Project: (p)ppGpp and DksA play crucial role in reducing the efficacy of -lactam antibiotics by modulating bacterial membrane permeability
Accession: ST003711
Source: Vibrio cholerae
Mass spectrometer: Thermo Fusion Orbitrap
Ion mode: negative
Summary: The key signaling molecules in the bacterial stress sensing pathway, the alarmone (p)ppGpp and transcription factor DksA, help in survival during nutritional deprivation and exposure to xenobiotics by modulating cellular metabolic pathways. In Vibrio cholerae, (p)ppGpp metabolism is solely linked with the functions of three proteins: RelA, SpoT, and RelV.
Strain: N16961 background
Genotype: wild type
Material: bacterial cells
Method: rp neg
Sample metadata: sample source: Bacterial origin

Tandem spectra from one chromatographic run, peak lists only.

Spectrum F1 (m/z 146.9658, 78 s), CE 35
Mass	abundance
61.9881	100

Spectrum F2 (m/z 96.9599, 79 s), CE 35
Mass	abundance
78.9588	100
79.9571	43
96.9598	83

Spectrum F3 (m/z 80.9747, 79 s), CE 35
Mass	abundance
52.3095	99
56.1123	92
60.2828	75
60.9625	77
67.9969	100
69.8140	93

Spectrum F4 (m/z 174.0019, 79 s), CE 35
Mass	abundance
61.9881	100
72.9597	6
84.9361	6
85.9462	15
88.0400	15
107.0141	6

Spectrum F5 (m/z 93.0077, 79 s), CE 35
Mass	abundance
56.9471	80
62.8068	88
65.6440	96
67.8722	98
71.6556	100
89.7612	88

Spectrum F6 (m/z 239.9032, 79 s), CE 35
Mass	abundance
80.9182	83
149.9903	89
150.0046	90
150.0182	100
200.9007	74

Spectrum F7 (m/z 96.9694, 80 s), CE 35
Mass	abundance
62.0917	2
78.9588	100
79.9571	49
83.9519	2
95.0801	2

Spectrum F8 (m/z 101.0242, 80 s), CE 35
Mass	abundance
51.4871	94
76.7019	94
84.2302	83
91.3607	100
94.4139	92

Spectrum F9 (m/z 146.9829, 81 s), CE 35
Mass	abundance
61.9881	100

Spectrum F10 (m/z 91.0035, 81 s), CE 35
Mass	abundance
53.2106	82
60.9489	100
65.6056	77
76.9321	87
79.5727	84
81.8648	93
85.4010	84
87.0876	92

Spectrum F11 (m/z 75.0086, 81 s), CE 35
Mass	abundance
55.9213	7
56.5052	7
75.0085	100

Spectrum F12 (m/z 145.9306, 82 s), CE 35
Mass	abundance
50.3146	54
51.0807	53
53.5888	49
56.3701	49
61.9880	100
112.5981	62
112.6140	49

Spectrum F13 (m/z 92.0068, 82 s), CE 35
Mass	abundance
55.2227	79
62.1136	83
64.0184	85
65.3860	78
72.4575	100
73.1132	83
77.3192	78
89.1374	87

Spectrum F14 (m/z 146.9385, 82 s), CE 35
Mass	abundance
57.0343	2
61.9881	100
85.0293	2
129.0190	5

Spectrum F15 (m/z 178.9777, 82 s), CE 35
Mass	abundance
90.9979	92
94.9927	16
134.9877	100
172.0425	12
177.0074	12

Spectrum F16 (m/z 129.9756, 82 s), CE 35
Mass	abundance
51.4891	2
51.5045	2
52.3521	3
61.9881	100
84.5981	2
104.5700	3

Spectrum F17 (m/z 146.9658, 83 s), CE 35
Mass	abundance
57.0343	3
61.9881	100
85.0293	4
101.0241	3
129.0190	6

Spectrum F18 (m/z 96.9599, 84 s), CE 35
Mass	abundance
73.9237	2
78.9588	93
79.9571	45
96.9598	100

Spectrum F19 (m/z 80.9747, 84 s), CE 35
Mass	abundance
56.5890	75
56.6814	72
60.7693	84
72.4851	88
74.6936	100
77.9187	78

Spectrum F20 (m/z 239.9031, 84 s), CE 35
Mass	abundance
56.6298	47
59.0121	44
64.6355	42
82.9108	38
92.3291	41
97.2019	39
173.5551	100
177.4291	42
180.0618	44
188.4102	45
194.3703	40
219.6352	41
221.4031	41
235.4746	40

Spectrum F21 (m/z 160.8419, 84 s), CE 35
Mass	abundance
52.5641	23
54.3587	26
58.2105	20
61.6670	23
64.7801	25
65.6917	22
76.4998	20
90.1593	20
90.3216	20
99.9424	22
114.5731	20
118.3680	21
139.1766	22
160.8416	100

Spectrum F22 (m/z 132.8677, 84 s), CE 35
Mass	abundance
54.3029	25
57.1420	22
65.9967	26
96.9849	25
101.3819	28
132.8674	100

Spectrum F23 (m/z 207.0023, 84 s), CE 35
Mass	abundance
59.0469	4
61.9881	100
73.9456	8
75.0029	26
101.9405	15
118.9928	42
125.8726	10
127.8701	22
149.9820	4
162.9827	33

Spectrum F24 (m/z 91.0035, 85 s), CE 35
Mass	abundance
59.3691	97
60.4862	100
61.7903	100
62.5533	94
74.7714	95
80.8005	94
84.7676	91

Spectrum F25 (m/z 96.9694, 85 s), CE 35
Mass	abundance
72.0823	2
73.1020	3
78.9588	100
79.9571	53

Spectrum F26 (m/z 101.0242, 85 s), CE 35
Mass	abundance
52.8238	83
54.0625	85
54.3057	85
64.5755	83
64.7309	87
67.3205	96
70.3622	97
79.3162	84
81.5294	85
82.5977	100
83.0731	84
87.8197	94

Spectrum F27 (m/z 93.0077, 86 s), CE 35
Mass	abundance
53.9598	93
63.0490	96
76.8930	86
83.0689	100
91.0324	88

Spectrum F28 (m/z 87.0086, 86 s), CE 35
Mass	abundance
50.5627	85
51.9376	100
52.4332	81
54.2530	89
78.5525	76

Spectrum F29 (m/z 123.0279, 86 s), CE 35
Mass	abundance
59.0910	100
66.0470	100
79.0334	86

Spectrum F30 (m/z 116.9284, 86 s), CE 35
Mass	abundance
73.0291	6
99.9255	100
116.9282	78

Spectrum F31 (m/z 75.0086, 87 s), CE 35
Mass	abundance
56.8266	8
66.9762	7
75.0085	100

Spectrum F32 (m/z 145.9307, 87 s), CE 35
Mass	abundance
56.2894	32
58.7981	33
61.9879	100
85.7673	30
88.7890	35
94.5210	34
97.4312	34
102.5784	34
128.9910	36

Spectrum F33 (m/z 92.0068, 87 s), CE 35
Mass	abundance
70.3370	99
70.4217	91
88.8063	100

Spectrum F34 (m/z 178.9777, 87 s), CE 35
Mass	abundance
58.9856	11
64.0468	11
79.9458	9
85.8697	10
85.9162	11
90.9979	100
94.9927	12
98.9808	12
124.9478	11
134.9875	83

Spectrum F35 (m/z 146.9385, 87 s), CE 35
Mass	abundance
57.0343	3
61.9881	100
85.0292	4
101.0242	3
103.0397	3
129.0190	8

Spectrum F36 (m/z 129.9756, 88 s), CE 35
Mass	abundance
60.1049	2
60.3748	2
61.9881	100
63.6801	2
74.2289	2
78.5524	3
92.9949	2
101.2931	2
128.2757	3

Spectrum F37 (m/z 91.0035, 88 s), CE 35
Mass	abundance
68.3535	86
69.8086	86
71.0758	82
79.9068	87
80.3980	100

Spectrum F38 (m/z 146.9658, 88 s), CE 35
Mass	abundance
57.0344	3
61.9881	100
85.0293	4
101.0242	3
129.0190	8

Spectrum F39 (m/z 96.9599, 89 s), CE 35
Mass	abundance
51.7350	3
78.9587	97
79.9570	50
84.8383	2
96.9598	100

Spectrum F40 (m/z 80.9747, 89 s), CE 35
Mass	abundance
58.4996	85
60.9791	100
74.1610	84
77.4401	98

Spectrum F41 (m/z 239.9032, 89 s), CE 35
Mass	abundance
56.2223	50
69.3838	48
74.8611	49
76.8242	46
90.9831	41
96.2357	49
107.7546	44
163.7270	50
164.9087	46
173.5553	100
221.5327	50
223.7705	53

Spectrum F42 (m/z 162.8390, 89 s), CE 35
Mass	abundance
55.2287	50
59.7768	44
67.5995	45
72.9422	41
86.4063	50
99.6144	44
107.2174	44
111.7643	49
123.8891	51
133.6730	46
135.3751	49
162.8388	100

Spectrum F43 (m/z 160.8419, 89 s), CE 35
Mass	abundance
79.8976	33
135.9542	40
155.8985	30
160.8415	100

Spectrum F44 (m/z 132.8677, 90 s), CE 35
Mass	abundance
52.4252	21
63.4103	19
91.3344	16
105.2595	17
132.8675	100

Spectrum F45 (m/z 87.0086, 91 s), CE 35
Mass	abundance
52.1534	76
56.5927	100
69.3254	84

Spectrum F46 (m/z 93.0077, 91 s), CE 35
Mass	abundance
51.6431	76
53.1188	90
57.3960	75
62.2376	84
62.9059	88
63.5780	76
63.6153	96
69.7816	100
75.0812	83
86.0284	80

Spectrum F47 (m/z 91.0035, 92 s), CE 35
Mass	abundance
55.9325	84
59.4847	87
63.0388	92
63.5792	86
72.9925	100

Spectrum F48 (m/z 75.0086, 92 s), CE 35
Mass	abundance
56.1457	8
57.7331	8
63.8284	8
75.0084	100

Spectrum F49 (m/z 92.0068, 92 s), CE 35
Mass	abundance
50.9731	100
52.8222	96
58.7708	95

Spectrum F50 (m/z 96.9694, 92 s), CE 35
Mass	abundance
60.0469	3
67.9778	2
78.9588	100
79.9571	69

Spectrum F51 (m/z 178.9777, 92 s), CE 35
Mass	abundance
51.0198	15
76.0483	13
90.9979	100
134.9877	95

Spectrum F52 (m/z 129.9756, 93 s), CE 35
Mass	abundance
61.9881	100
64.4028	3
85.1267	2
94.8715	3
105.9526	3
112.3995	3
126.6708	3

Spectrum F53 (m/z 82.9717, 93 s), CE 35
Mass	abundance
57.6937	100
60.3940	88
77.6425	97

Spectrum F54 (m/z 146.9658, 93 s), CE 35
Mass	abundance
61.9881	100

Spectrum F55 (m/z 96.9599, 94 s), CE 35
Mass	abundance
52.5048	2
52.6899	2
59.5325	2
60.1797	2
62.2408	3
63.6931	3
65.7141	3
71.1940	2
78.4947	2
78.9588	91
79.9571	49
96.9598	100

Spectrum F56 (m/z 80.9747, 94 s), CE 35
Mass	abundance
56.6151	82
63.7676	100

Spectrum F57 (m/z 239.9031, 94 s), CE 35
Mass	abundance
55.6147	92
73.7504	100
89.6059	94
105.0940	91
137.5874	96

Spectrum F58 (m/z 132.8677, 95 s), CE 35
Mass	abundance
59.0233	23
71.0134	24
78.9586	26
87.0085	25
128.0516	20
132.8674	100

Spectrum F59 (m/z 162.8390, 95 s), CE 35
Mass	abundance
62.7057	33
66.5258	36
71.3821	39
75.5096	42
81.5037	40
86.3306	36
102.5749	34
103.2016	38
108.6616	39
112.8094	37
117.4504	34
126.2722	37
127.0917	40
162.8389	100

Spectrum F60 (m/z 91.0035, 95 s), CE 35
Mass	abundance
57.3482	100
73.7323	79
82.6853	100

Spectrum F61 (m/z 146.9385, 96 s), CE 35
Mass	abundance
61.9881	100

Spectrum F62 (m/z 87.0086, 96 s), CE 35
Mass	abundance
51.8062	79
67.3822	86
79.6837	85
79.7067	81
82.8408	89
83.8404	100
84.2435	81

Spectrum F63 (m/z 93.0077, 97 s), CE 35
Mass	abundance
54.4826	96
55.3413	89
61.0064	87
62.1874	92
65.1973	78
65.3161	92
67.1737	92
67.3407	92
69.0494	80
81.4998	100
84.1522	94

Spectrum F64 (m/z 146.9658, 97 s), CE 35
Mass	abundance
61.9881	100

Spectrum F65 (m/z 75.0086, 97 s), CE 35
Mass	abundance
50.2673	9
55.5879	7
68.2598	9
70.4453	9
75.0085	100

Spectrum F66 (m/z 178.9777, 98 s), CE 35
Mass	abundance
53.9600	13
71.8905	14
73.0520	16
90.9978	100
105.0661	13
134.9877	87

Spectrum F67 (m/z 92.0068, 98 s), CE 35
Mass	abundance
60.3076	88
70.3869	100
72.9199	82
77.0416	90
86.7135	85

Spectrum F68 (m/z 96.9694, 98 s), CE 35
Mass	abundance
51.1689	3
59.4072	3
78.9588	100
79.9571	53

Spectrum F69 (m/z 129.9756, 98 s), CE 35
Mass	abundance
50.8423	2
59.4769	3
61.9881	100
78.2712	2

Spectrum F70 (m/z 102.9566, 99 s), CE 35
Mass	abundance
59.8202	83
63.6525	82
79.1014	100
81.8443	78
83.5107	93
92.8053	98
93.2496	80

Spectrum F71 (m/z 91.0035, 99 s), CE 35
Mass	abundance
59.7575	82
64.3000	89
67.7762	100
69.6654	94
77.2525	97

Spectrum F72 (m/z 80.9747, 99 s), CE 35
Mass	abundance
50.0039	72
55.9219	94
55.9490	84
58.9903	89
58.9970	80
59.0254	88
60.9856	99
61.0702	79
61.9289	68
65.8907	84
65.9416	82
65.9973	91
77.8922	100
78.0904	91

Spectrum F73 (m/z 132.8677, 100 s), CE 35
Mass	abundance
87.0083	27
95.1039	23
96.9692	24
103.9126	23
132.8676	100

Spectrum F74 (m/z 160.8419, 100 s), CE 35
Mass	abundance
96.0249	28
97.0569	29
147.9535	29
160.8417	100

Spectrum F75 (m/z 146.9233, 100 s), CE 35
Mass	abundance
61.9881	100

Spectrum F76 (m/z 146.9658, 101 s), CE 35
Mass	abundance
61.9881	100

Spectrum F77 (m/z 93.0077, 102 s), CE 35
Mass	abundance
52.3984	86
54.9720	84
56.6357	99
60.6033	95
84.9786	100

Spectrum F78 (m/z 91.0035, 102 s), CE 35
Mass	abundance
50.3554	93
60.0349	95
60.5891	74
66.2958	100
76.4562	87
86.6051	86

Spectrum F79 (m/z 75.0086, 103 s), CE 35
Mass	abundance
52.0352	7
53.3019	7
63.8216	8
69.8093	8
72.9926	9
75.0085	100

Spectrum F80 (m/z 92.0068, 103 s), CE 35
Mass	abundance
58.6399	90
63.9102	95
69.9833	92
88.3282	100

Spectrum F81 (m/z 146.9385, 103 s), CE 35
Mass	abundance
61.9881	100

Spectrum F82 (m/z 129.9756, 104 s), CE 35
Mass	abundance
59.0445	2
61.9881	100
79.0975	3
101.8577	2

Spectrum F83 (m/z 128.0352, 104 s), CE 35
Mass	abundance
51.7848	11
53.6778	10
58.9700	10
65.6732	10
65.9278	10
66.1077	12
67.4102	10
70.5654	12
93.3574	11
95.1614	10
95.1930	12
128.0349	100

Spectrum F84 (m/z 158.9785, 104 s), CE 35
Mass	abundance
68.9954	25
81.9425	16
88.8793	16
91.0530	15
102.9885	100
105.1356	18
130.1638	16
130.9830	55
149.9771	18
149.9844	20
150.0054	24

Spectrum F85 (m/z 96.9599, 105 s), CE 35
Mass	abundance
57.1680	3
57.5756	3
58.5230	2
59.1749	2
60.5096	3
64.6470	2
64.7614	3
64.8666	2
78.9588	75
79.9570	45
87.6712	3
96.9598	100

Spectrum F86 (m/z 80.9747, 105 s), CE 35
Mass	abundance
50.8461	87
56.8523	92
64.5604	86
67.3525	97
70.4347	100
76.9273	88
78.9373	88

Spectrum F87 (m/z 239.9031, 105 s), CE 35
Mass	abundance
100.9395	73
107.8543	77
136.0262	79
186.9502	83
216.2252	100

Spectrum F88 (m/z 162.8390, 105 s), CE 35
Mass	abundance
50.6981	40
64.7102	30
68.3093	31
93.4176	32
104.8301	32
111.9234	31
126.2883	29
141.5712	33
162.8384	100

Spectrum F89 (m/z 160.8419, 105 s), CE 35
Mass	abundance
52.3307	38
55.2408	41
60.4941	37
64.4616	51
72.2594	40
77.6553	37
115.3796	48
121.1623	39
160.8420	100

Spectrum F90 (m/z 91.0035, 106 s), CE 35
Mass	abundance
76.1057	100
83.9451	90
88.6799	87

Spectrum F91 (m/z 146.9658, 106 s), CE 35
Mass	abundance
61.9881	100
